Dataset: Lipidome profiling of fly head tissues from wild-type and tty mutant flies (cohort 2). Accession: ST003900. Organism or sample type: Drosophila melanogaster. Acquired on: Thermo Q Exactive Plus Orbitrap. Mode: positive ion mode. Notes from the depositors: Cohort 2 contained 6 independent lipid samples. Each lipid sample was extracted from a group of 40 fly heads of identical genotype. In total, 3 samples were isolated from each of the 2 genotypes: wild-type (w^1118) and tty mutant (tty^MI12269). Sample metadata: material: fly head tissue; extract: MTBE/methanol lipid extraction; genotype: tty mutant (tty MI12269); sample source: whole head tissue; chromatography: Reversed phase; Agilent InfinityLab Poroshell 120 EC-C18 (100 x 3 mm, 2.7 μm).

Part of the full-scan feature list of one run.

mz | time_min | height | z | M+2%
773.532 | 12.60 | 1.3e5 | - | -
817.497 | 12.60 | 1.2e5 | - | -
486.415 | 12.60 | 1.1e5 | - | -
700.572 | 12.60 | 1.0e5 | 1 | -
778.537 | 12.60 | 2.5e5 | 1 | -
661.527 | 12.60 | 1.7e5 | - | -
430.389 | 12.60 | 1.6e5 | 1 | -
751.507 | 12.60 | 1.5e5 | - | -
645.886 | 12.61 | 1.1e5 | 2 | -
678.506 | 12.62 | 7.0e5 | 1 | -
677.460 | 12.62 | 4.7e5 | - | -
431.178 | 12.62 | 3.5e5 | 1 | -
413.362 | 12.62 | 2.4e5 | 1 | -
491.370 | 12.62 | 2.3e5 | - | -
796.517 | 12.62 | 1.5e5 | - | -
444.274 | 12.62 | 1.4e5 | - | -
832.496 | 12.62 | 1.3e5 | - | -
495.344 | 12.63 | 3.3e5 | - | -
750.503 | 12.63 | 3.1e5 | - | -
433.330 | 12.63 | 2.9e5 | 1 | -
852.472 | 12.63 | 2.3e5 | 1 | -
635.396 | 12.63 | 2.0e5 | - | -
319.260 | 12.63 | 1.8e5 | - | -
678.463 | 12.65 | 1.7e5 | - | -
634.895 | 12.66 | 2.5e5 | - | -
717.525 | 12.66 | 1.5e5 | - | -
457.388 | 12.66 | 1.2e5 | - | -
502.446 | 12.66 | 1.3e5 | - | -
774.526 | 12.67 | 2.1e5 | - | -
855.578 | 12.67 | 1.6e5 | - | -
518.480 | 12.67 | 1.0e5 | - | -
314.305 | 12.67 | 1.0e5 | - | -
439.378 | 12.68 | 7.0e5 | 1 | -
694.522 | 12.68 | 6.4e5 | 1 | -
481.377 | 12.68 | 1.3e5 | - | -
860.533 | 12.68 | 1.3e5 | - | -
496.347 | 12.68 | 1.0e5 | - | -
672.540 | 12.69 | 3.5e5 | 1 | -
716.521 | 12.69 | 3.3e5 | - | -
403.296 | 12.69 | 1.8e5 | 1 | -
837.548 | 12.69 | 1.6e5 | - | -
854.574 | 12.70 | 3.1e5 | - | -
708.457 | 12.70 | 2.7e5 | 1 | -
714.506 | 12.70 | 1.3e5 | - | -
758.472 | 12.71 | 6.8e5 | 1 | -
712.533 | 12.71 | 5.0e5 | 1 | -
636.459 | 12.71 | 3.7e5 | 1 | -
859.530 | 12.71 | 2.8e5 | - | -
645.496 | 12.71 | 2.4e5 | 1 | -
663.506 | 12.71 | 1.6e5 | - | -
398.341 | 12.72 | 3.3e5 | - | -
373.367 | 12.73 | 4.8e5 | 1 | -
690.551 | 12.73 | 4.1e5 | 1 | -
811.480 | 12.73 | 1.1e5 | - | -
667.477 | 12.73 | 1.0e5 | - | -
390.393 | 12.74 | 5.2e5 | 1 | -
366.263 | 12.74 | 2.3e5 | - | -
658.441 | 12.74 | 1.2e5 | - | -
780.454 | 12.74 | 1.2e5 | - | -
524.503 | 12.74 | 1.0e5 | - | -
830.586 | 12.75 | 4.4e5 | - | -
815.567 | 12.75 | 1.3e5 | - | -
415.296 | 12.75 | 1.2e5 | - | -
697.488 | 12.76 | 1.5e5 | - | -
937.661 | 12.76 | 1.0e5 | - | -
323.294 | 12.77 | 7.5e5 | 1 | -
675.506 | 12.77 | 4.1e5 | 1 | -
772.517 | 12.77 | 1.0e5 | - | -
801.940 | 12.78 | 1.4e5 | 2 | -
674.474 | 12.78 | 1.2e5 | - | -
727.507 | 12.79 | 8.3e5 | - | -
706.528 | 12.79 | 7.0e5 | - | -
380.357 | 12.79 | 3.4e5 | - | -
393.314 | 12.79 | 2.4e5 | 1 | -
578.522 | 12.79 | 1.7e5 | - | -
831.589 | 12.79 | 1.3e5 | - | -
638.432 | 12.79 | 1.8e5 | - | -
938.162 | 12.80 | 1.0e5 | - | -
915.648 | 12.81 | 1.2e5 | 2 | -
634.200 | 12.81 | 1.1e5 | - | -
613.271 | 12.82 | 8.0e5 | 1 | -
829.582 | 12.82 | 7.8e5 | - | -
776.519 | 12.82 | 7.6e5 | 1 | -
724.532 | 12.82 | 6.5e5 | 1 | -
871.630 | 12.82 | 5.2e5 | 1 | -
388.354 | 12.82 | 5.1e5 | 1 | -
657.494 | 12.82 | 4.4e5 | 1 | -
577.518 | 12.82 | 4.1e5 | - | -
842.578 | 12.82 | 3.4e5 | 1 | 36
863.563 | 12.82 | 3.3e5 | - | -
766.558 | 12.82 | 2.8e5 | 1 | -
804.561 | 12.82 | 2.2e5 | - | -
771.513 | 12.82 | 2.1e5 | - | -
374.399 | 12.82 | 1.8e5 | - | -
728.508 | 12.82 | 1.6e5 | - | -
756.453 | 12.82 | 1.6e5 | - | -
690.506 | 12.82 | 1.5e5 | 1 | -
391.354 | 12.82 | 1.2e5 | - | -
556.529 | 12.82 | 1.0e5 | - | -
880.589 | 12.83 | 7.8e5 | 1 | 17
366.372 | 12.83 | 7.5e5 | - | -
885.545 | 12.83 | 6.3e5 | - | -
618.226 | 12.83 | 6.2e5 | 1 | -
706.438 | 12.83 | 3.4e5 | 1 | -
692.522 | 12.83 | 2.6e5 | - | -
703.554 | 12.83 | 2.3e5 | - | -
878.618 | 12.83 | 2.1e5 | - | -
900.600 | 12.83 | 1.9e5 | 1 | -
529.386 | 12.83 | 1.5e5 | - | -
734.576 | 12.83 | 1.4e5 | - | -
707.530 | 12.83 | 1.3e5 | - | -
907.527 | 12.83 | 1.2e5 | 1 | -
893.634 | 12.83 | 1.1e5 | - | -
482.404 | 12.83 | 1.0e5 | - | -
429.372 | 12.84 | 3.5e5 | 1 | -
674.556 | 12.84 | 2.1e5 | - | -
470.368 | 12.84 | 1.4e5 | - | -
518.389 | 12.84 | 1.0e5 | - | -
887.551 | 12.84 | 1.0e5 | - | -
864.566 | 12.85 | 1.9e5 | - | -
394.323 | 12.85 | 1.9e5 | - | -
551.328 | 12.85 | 1.0e5 | - | -
702.550 | 12.85 | 4.3e5 | - | -
834.523 | 12.85 | 3.6e5 | 1 | -
367.376 | 12.85 | 2.4e5 | - | -
536.612 | 12.85 | 1.5e5 | 1 | -
879.621 | 12.85 | 1.3e5 | - | -
740.012 | 12.85 | 1.1e5 | - | -
570.508 | 12.86 | 1.4e5 | - | -
854.488 | 12.86 | 1.4e5 | - | -
781.521 | 12.86 | 1.1e5 | - | -
810.477 | 12.86 | 1.1e5 | - | -
558.485 | 12.86 | 1.0e5 | - | -
753.020 | 12.87 | 3.4e5 | - | -
517.386 | 12.87 | 2.7e5 | - | -
894.136 | 12.87 | 1.1e5 | - | -
696.539 | 12.88 | 9.0e5 | 1 | -
736.532 | 12.88 | 7.8e5 | 1 | -
603.534 | 12.88 | 6.5e5 | 1 | -
449.330 | 12.88 | 6.3e5 | - | -
679.538 | 12.88 | 3.8e5 | - | -
469.364 | 12.88 | 3.5e5 | - | -
486.355 | 12.88 | 1.6e5 | - | -
462.146 | 12.88 | 1.5e5 | - | -
512.430 | 12.88 | 1.4e5 | - | -
822.944 | 12.88 | 1.3e5 | 2 | -
521.360 | 12.89 | 4.8e5 | 1 | -
886.548 | 12.89 | 3.8e5 | - | -
837.496 | 12.89 | 2.8e5 | 1 | -
528.462 | 12.89 | 2.6e5 | 1 | -
792.512 | 12.89 | 2.3e5 | 2 | -
742.029 | 12.89 | 1.5e5 | - | -
701.520 | 12.89 | 1.5e5 | - | -
428.381 | 12.89 | 1.4e5 | - | -
803.504 | 12.89 | 1.3e5 | 2 | -
742.537 | 12.90 | 3.4e5 | 1 | -
528.498 | 12.90 | 1.4e5 | - | -
729.479 | 12.90 | 1.0e5 | - | -
693.525 | 12.90 | 1.0e5 | - | -
537.506 | 12.91 | 4.3e5 | - | -
668.617 | 12.91 | 1.2e5 | - | -
698.545 | 12.91 | 1.1e5 | - | -
647.511 | 12.92 | 8.6e5 | 1 | 10
465.393 | 12.92 | 7.7e5 | 1 | -
449.359 | 12.92 | 4.1e5 | 1 | -
427.377 | 12.92 | 3.6e5 | - | -
514.482 | 12.92 | 3.1e5 | 1 | -
669.493 | 12.92 | 2.8e5 | 1 | -
811.953 | 12.92 | 2.7e5 | 2 | -
483.404 | 12.92 | 1.5e5 | - | -
797.529 | 12.92 | 1.4e5 | 1 | -
778.028 | 12.92 | 1.4e5 | - | -
807.494 | 12.92 | 1.1e5 | - | -
742.487 | 12.92 | 1.1e5 | 2 | -
384.745 | 12.92 | 1.1e5 | - | -
792.573 | 12.92 | 2.5e5 | - | -
768.493 | 12.93 | 5.8e5 | 1 | 11
732.453 | 12.93 | 5.5e5 | - | -
493.386 | 12.93 | 4.3e5 | 1 | -
444.404 | 12.93 | 3.5e5 | 1 | -
718.581 | 12.93 | 3.2e5 | 1 | -
507.392 | 12.93 | 2.8e5 | - | -
553.389 | 12.93 | 2.3e5 | - | -
488.430 | 12.93 | 2.2e5 | 1 | -
826.497 | 12.93 | 1.1e5 | 1 | -
721.485 | 12.93 | 1.0e5 | - | -
638.607 | 12.94 | 8.1e5 | 1 | -
740.564 | 12.94 | 3.7e5 | 1 | -
700.490 | 12.94 | 2.5e5 | - | -
764.518 | 12.94 | 1.6e5 | - | -
734.549 | 12.94 | 1.3e5 | - | -
388.211 | 12.94 | 1.3e5 | - | -
377.320 | 12.94 | 1.3e5 | - | -
731.998 | 12.94 | 1.2e5 | - | -
872.123 | 12.94 | 1.1e5 | - | -
818.508 | 12.95 | 1.2e5 | 1 | -
726.446 | 12.96 | 2.8e5 | - | -
733.458 | 12.96 | 2.2e5 | - | -
656.908 | 12.96 | 1.8e5 | 2 | -
453.393 | 12.96 | 1.3e5 | - | -
703.475 | 12.97 | 4.0e5 | - | -
679.527 | 12.97 | 3.0e5 | - | -
776.461 | 12.97 | 2.5e5 | - | -
884.605 | 12.97 | 2.1e5 | 1 | -
746.613 | 12.97 | 1.9e5 | 1 | -
783.562 | 12.97 | 1.8e5 | - | -
697.467 | 12.97 | 1.5e5 | - | -
584.560 | 12.97 | 1.2e5 | - | -
775.594 | 12.97 | 1.1e5 | - | -
554.392 | 12.97 | 1.1e5 | - | -
662.520 | 12.98 | 2.7e5 | - | -
763.497 | 12.98 | 1.6e5 | - | -
709.540 | 12.98 | 1.5e5 | - | -
526.483 | 12.98 | 1.4e5 | - | -
547.456 | 12.98 | 1.0e5 | - | -
757.004 | 12.98 | 1.0e5 | - | -
783.471 | 12.98 | 2.2e5 | - | -
750.450 | 12.98 | 1.4e5 | - | -
406.279 | 12.99 | 4.0e5 | - | -
641.500 | 12.99 | 3.3e5 | 1 | -
704.478 | 12.99 | 1.7e5 | - | -
793.577 | 12.99 | 1.7e5 | - | -
777.464 | 12.99 | 1.3e5 | - | -
701.493 | 12.99 | 1.1e5 | - | -
719.540 | 13.00 | 6.3e5 | - | -
765.526 | 13.00 | 4.6e5 | - | -
712.478 | 13.00 | 4.0e5 | 1 | -
755.037 | 13.00 | 1.5e5 | - | -
796.511 | 13.00 | 1.3e5 | - | -
706.573 | 13.00 | 1.2e5 | - | -
331.208 | 13.00 | 1.2e5 | - | -
727.449 | 13.00 | 1.1e5 | - | -
825.610 | 13.00 | 1.1e5 | - | -
686.556 | 13.01 | 2.3e5 | 1 | -
721.405 | 13.01 | 1.3e5 | - | -
741.005 | 13.01 | 1.1e5 | - | -
863.627 | 13.01 | 1.1e5 | - | -
344.157 | 13.01 | 1.1e5 | - | -
726.548 | 13.01 | 1.0e5 | - | -
720.537 | 13.02 | 6.5e5 | - | -
680.544 | 13.02 | 6.3e5 | - | -
540.534 | 13.02 | 3.0e5 | 1 | -
768.552 | 13.02 | 1.9e5 | - | -
518.492 | 13.02 | 1.5e5 | - | -
547.471 | 13.02 | 1.2e5 | - | -
805.519 | 13.02 | 1.1e5 | - | -
782.469 | 13.03 | 5.3e5 | - | -
548.466 | 13.03 | 3.8e5 | 1 | -
766.027 | 13.03 | 3.2e5 | - | -
560.500 | 13.03 | 3.0e5 | - | -
861.541 | 13.03 | 2.1e5 | - | -
399.177 | 13.03 | 2.0e5 | - | -
512.467 | 13.03 | 1.7e5 | - | -
493.407 | 13.03 | 1.4e5 | - | -
780.503 | 13.03 | 1.4e5 | - | -
744.504 | 13.03 | 1.3e5 | 2 | -
704.565 | 13.03 | 1.2e5 | - | -
728.295 | 13.03 | 1.1e5 | - | -
425.362 | 13.04 | 5.1e5 | - | -
791.035 | 13.04 | 1.1e5 | - | -
795.512 | 13.04 | 4.1e5 | - | -
700.561 | 13.04 | 3.4e5 | - | -
721.540 | 13.04 | 2.9e5 | - | -
755.525 | 13.05 | 4.4e5 | - | -
681.548 | 13.05 | 2.4e5 | 1 | -
862.624 | 13.05 | 2.3e5 | - | -
710.415 | 13.05 | 1.9e5 | 1 | -
448.349 | 13.06 | 7.0e5 | - | -
863.512 | 13.06 | 2.0e5 | 1 | -
547.375 | 13.06 | 2.0e5 | - | -
426.365 | 13.06 | 1.6e5 | - | -
781.003 | 13.06 | 1.2e5 | - | -
750.950 | 13.06 | 1.1e5 | - | -
428.890 | 13.06 | 1.1e5 | - | -
860.537 | 13.07 | 4.4e5 | - | -
554.514 | 13.07 | 3.3e5 | 1 | -
760.564 | 13.07 | 2.1e5 | - | -
690.561 | 13.07 | 1.6e5 | - | -
814.604 | 13.07 | 1.3e5 | - | -
760.510 | 13.07 | 1.2e5 | - | -
769.509 | 13.07 | 1.2e5 | 2 | -
970.492 | 13.07 | 1.1e5 | - | -
722.543 | 13.07 | 1.1e5 | - | -
973.689 | 13.07 | 1.0e5 | - | -
555.481 | 13.07 | 1.0e5 | - | -
779.036 | 13.08 | 4.4e5 | - | -
491.409 | 13.08 | 3.2e5 | - | -
710.916 | 13.08 | 1.6e5 | 2 | -
755.495 | 13.08 | 1.5e5 | 2 | -
397.753 | 13.08 | 1.2e5 | 2 | -
753.464 | 13.09 | 1.6e5 | - | -
530.453 | 13.09 | 1.2e5 | - | -
891.353 | 13.10 | 3.7e5 | - | -
956.476 | 13.10 | 2.1e5 | - | -
490.461 | 13.10 | 1.7e5 | - | -
603.458 | 13.10 | 1.3e5 | - | -
561.504 | 13.10 | 1.3e5 | - | -
573.591 | 13.10 | 1.3e5 | - | -
768.503 | 13.10 | 1.2e5 | 2 | -
887.402 | 13.10 | 1.2e5 | - | -
893.360 | 13.10 | 1.1e5 | - | -
598.939 | 13.10 | 1.0e5 | - | -
689.558 | 13.11 | 2.9e5 | - | -
758.013 | 13.11 | 2.3e5 | - | -
554.477 | 13.11 | 1.8e5 | - | -
517.472 | 13.11 | 1.6e5 | - | -
869.371 | 13.11 | 3.6e5 | 1 | -
814.557 | 13.11 | 2.2e5 | - | -
435.344 | 13.11 | 2.1e5 | - | -
743.585 | 13.11 | 1.4e5 | - | -
396.338 | 13.11 | 1.0e5 | - | -
729.522 | 13.12 | 6.9e5 | - | -
892.356 | 13.12 | 2.6e5 | - | -
768.045 | 13.12 | 2.4e5 | 2 | -
517.974 | 13.12 | 1.6e5 | - | -
957.479 | 13.12 | 1.3e5 | - | -
356.279 | 13.12 | 1.1e5 | - | -
764.563 | 13.13 | 2.2e5 | 1 | -
710.554 | 13.13 | 1.2e5 | - | -
519.401 | 13.14 | 7.6e5 | 1 | -
492.412 | 13.14 | 1.2e5 | - | -
705.490 | 13.15 | 5.3e5 | 1 | -
520.508 | 13.15 | 4.0e5 | - | -
699.484 | 13.15 | 2.5e5 | - | -
781.053 | 13.15 | 2.1e5 | - | -
742.012 | 13.15 | 1.1e5 | - | -
379.335 | 13.16 | 7.2e5 | 1 | -
791.541 | 13.16 | 3.7e5 | 2 | -
770.519 | 13.16 | 1.6e5 | - | -
665.539 | 13.16 | 1.2e5 | - | -
952.177 | 13.16 | 1.1e5 | 2 | -
767.538 | 13.17 | 5.1e5 | - | -
746.558 | 13.17 | 3.5e5 | - | -
347.291 | 13.17 | 1.4e5 | - | -
840.621 | 13.17 | 1.3e5 | - | -
651.342 | 13.17 | 1.2e5 | - | -
699.002 | 13.17 | 1.0e5 | - | -
1157.699 | 13.17 | 1.0e5 | - | -
820.523 | 13.17 | 7.2e5 | 1 | 18
514.446 | 13.17 | 6.7e5 | 1 | -
708.544 | 13.17 | 5.5e5 | - | -
805.051 | 13.17 | 2.7e5 | - | -
737.640 | 13.17 | 2.4e5 | - | -
801.609 | 13.17 | 2.3e5 | 1 | -
815.626 | 13.17 | 1.8e5 | - | -
886.398 | 13.17 | 1.8e5 | - | -
742.581 | 13.17 | 1.7e5 | - | -
397.346 | 13.17 | 1.6e5 | - | -
521.511 | 13.17 | 1.3e5 | - | -
748.631 | 13.17 | 1.3e5 | 1 | -
781.509 | 13.17 | 1.2e5 | 2 | -
766.572 | 13.17 | 1.1e5 | - | -
913.589 | 13.17 | 1.1e5 | - | -
761.631 | 13.18 | 4.4e5 | 1 | -
752.462 | 13.18 | 3.9e5 | - | -
886.553 | 13.18 | 3.6e5 | 1 | -
479.409 | 13.18 | 2.1e5 | 1 | -
794.060 | 13.18 | 1.9e5 | - | -
692.541 | 13.18 | 1.2e5 | - | -
410.761 | 13.18 | 1.1e5 | - | -
648.911 | 13.18 | 1.1e5 | - | -
793.046 | 13.18 | 1.0e5 | - | -
520.480 | 13.18 | 1.0e5 | - | -
325.309 | 13.19 | 1.6e5 | - | -
755.020 | 13.19 | 1.2e5 | - | -
520.494 | 13.19 | 1.0e5 | - | -
687.475 | 13.19 | 1.0e5 | - | -
724.488 | 13.20 | 2.3e5 | 1 | -
762.648 | 13.20 | 1.5e5 | - | -
1135.717 | 13.20 | 1.2e5 | - | -
740.564 | 13.21 | 7.5e5 | 1 | -
791.561 | 13.21 | 5.6e5 | - | -
769.535 | 13.21 | 4.3e5 | - | -
665.493 | 13.21 | 4.1e5 | 1 | -
485.419 | 13.21 | 4.0e5 | 1 | -
724.559 | 13.21 | 3.2e5 | - | -
504.452 | 13.21 | 2.9e5 | - | -
812.540 | 13.21 | 2.3e5 | - | -
771.512 | 13.21 | 2.2e5 | - | -
556.529 | 13.21 | 1.6e5 | - | -
533.473 | 13.21 | 1.6e5 | - | -
745.511 | 13.21 | 1.4e5 | - | -
991.813 | 13.21 | 1.2e5 | 1 | -
466.373 | 13.21 | 1.0e5 | - | -
573.471 | 13.22 | 1.8e5 | - | -
756.045 | 13.22 | 1.6e5 | - | -
767.035 | 13.22 | 1.5e5 | - | -
643.515 | 13.22 | 1.5e5 | - | -
704.511 | 13.22 | 1.2e5 | - | -
523.375 | 13.23 | 2.9e5 | 1 | -
530.477 | 13.23 | 2.9e5 | - | -
573.487 | 13.23 | 2.1e5 | 1 | -
430.388 | 13.23 | 1.9e5 | - | -
492.477 | 13.23 | 1.8e5 | - | -
572.524 | 13.23 | 1.7e5 | - | -
532.495 | 13.23 | 1.3e5 | - | -
520.486 | 13.23 | 1.1e5 | - | -
759.494 | 13.23 | 1.0e5 | - | -
673.526 | 13.24 | 7.6e5 | - | -
664.536 | 13.24 | 6.9e5 | - | -
